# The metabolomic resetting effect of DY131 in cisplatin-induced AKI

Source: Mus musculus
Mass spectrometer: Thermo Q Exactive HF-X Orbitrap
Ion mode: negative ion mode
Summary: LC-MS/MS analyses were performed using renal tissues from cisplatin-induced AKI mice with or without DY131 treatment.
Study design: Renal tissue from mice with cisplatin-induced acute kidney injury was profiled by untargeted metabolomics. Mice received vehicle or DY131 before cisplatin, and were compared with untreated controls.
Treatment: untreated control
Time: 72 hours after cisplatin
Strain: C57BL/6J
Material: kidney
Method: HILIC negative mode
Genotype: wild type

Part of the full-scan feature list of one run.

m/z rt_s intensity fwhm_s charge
410.987 372 4.3e5 5 -
492.988 372 3.2e5 5 -
328.984 372 3.2e5 5 -
656.995 372 3.0e5 4 -
574.992 372 2.9e5 4 -
246.981 372 2.8e5 5 -
134.046 373 1.8e6 6 -
220.118 373 9.9e5 5 -
146.081 373 4.9e5 4 -
224.165 373 4.6e5 6 -
195.050 374 4.8e6 6 1
116.045 375 1.1e6 4 -
198.049 375 5.5e5 3 -
118.050 376 2.1e6 7 -
131.034 378 3.4e5 8 -
165.018 381 1.6e6 5 1
121.028 381 3.6e5 10 -
227.067 381 2.9e5 6 -
146.965 384 8.9e5 13 -
156.027 384 3.5e5 5 -
74.024 385 1.9e6 6 -
103.002 386 3.3e5 8 -
167.996 390 4.4e5 9 -
145.013 391 3.5e6 4 -
101.023 391 1.6e6 5 -
152.985 391 1.1e6 4 -
161.045 393 1.7e6 5 1
230.039 395 3.9e5 6 -
145.061 396 1.4e7 5 1
127.050 396 8.0e5 6 -
313.112 396 5.3e5 6 1
128.034 396 4.6e5 6 -
197.032 397 4.2e5 4 -
104.034 398 1.2e6 6 -
115.002 399 3.5e6 4 -
131.045 400 8.5e5 7 -
195.050 401 1.1e6 7 1
135.029 402 6.8e5 6 -
152.001 404 3.8e5 6 -
115.039 405 3.2e5 5 -
171.005 406 4.2e5 4 -
242.079 407 1.9e7 4 1
316.116 407 1.6e7 4 1
121.043 407 4.6e5 4 -
573.220 407 3.6e5 4 -
374.121 407 2.8e5 4 -
117.018 408 2.3e7 5 1
281.027 408 8.0e5 5 -
99.007 408 6.3e5 7 -
73.028 408 3.0e5 5 -
188.055 409 4.0e6 5 1
138.969 409 9.7e5 4 -
135.970 409 3.0e5 3 -
202.035 409 2.9e5 5 -
193.034 410 5.3e6 5 1
181.985 410 4.1e5 5 -
113.023 410 3.5e5 6 -
179.055 411 3.8e7 4 1
239.077 411 2.3e7 4 1
146.045 411 1.1e7 4 -
161.045 411 2.7e6 5 1
215.032 411 1.5e6 3 -
87.007 411 9.2e5 5 -
102.055 411 7.3e5 4 -
125.023 411 6.6e5 5 -
230.066 412 3.6e5 7 -
253.049 413 2.9e6 5 1
267.011 413 2.8e5 5 -
214.048 414 1.0e7 5 1
147.029 414 8.5e6 5 -
129.018 414 1.1e6 5 -
103.039 414 2.9e5 6 -
572.079 415 9.3e5 4 1
211.996 415 3.4e5 4 -
174.040 416 4.9e6 4 1
146.045 419 8.6e7 4 1
102.055 419 7.2e6 4 -
128.034 419 6.4e6 4 -
315.080 419 6.1e5 5 1
152.058 419 5.5e5 4 -
156.029 419 3.9e5 4 -
784.148 420 8.3e5 4 1
226.995 420 4.2e5 5 -
261.072 420 3.1e5 3 -
250.057 422 6.1e5 6 1
160.024 423 4.3e5 6 -
133.013 426 9.5e6 7 1
115.002 426 8.4e5 7 -
88.039 426 7.2e5 9 -
245.113 426 4.9e5 5 1
132.029 427 7.4e6 7 -
382.100 429 6.5e5 4 1
273.038 429 6.0e5 4 -
160.060 431 9.3e5 4 -
486.042 433 5.4e5 5 1
468.032 433 4.8e5 5 1
198.016 434 3.0e5 5 -
193.038 435 5.2e5 19 1
135.970 437 4.1e5 104 -
112.936 438 2.9e5 6 -
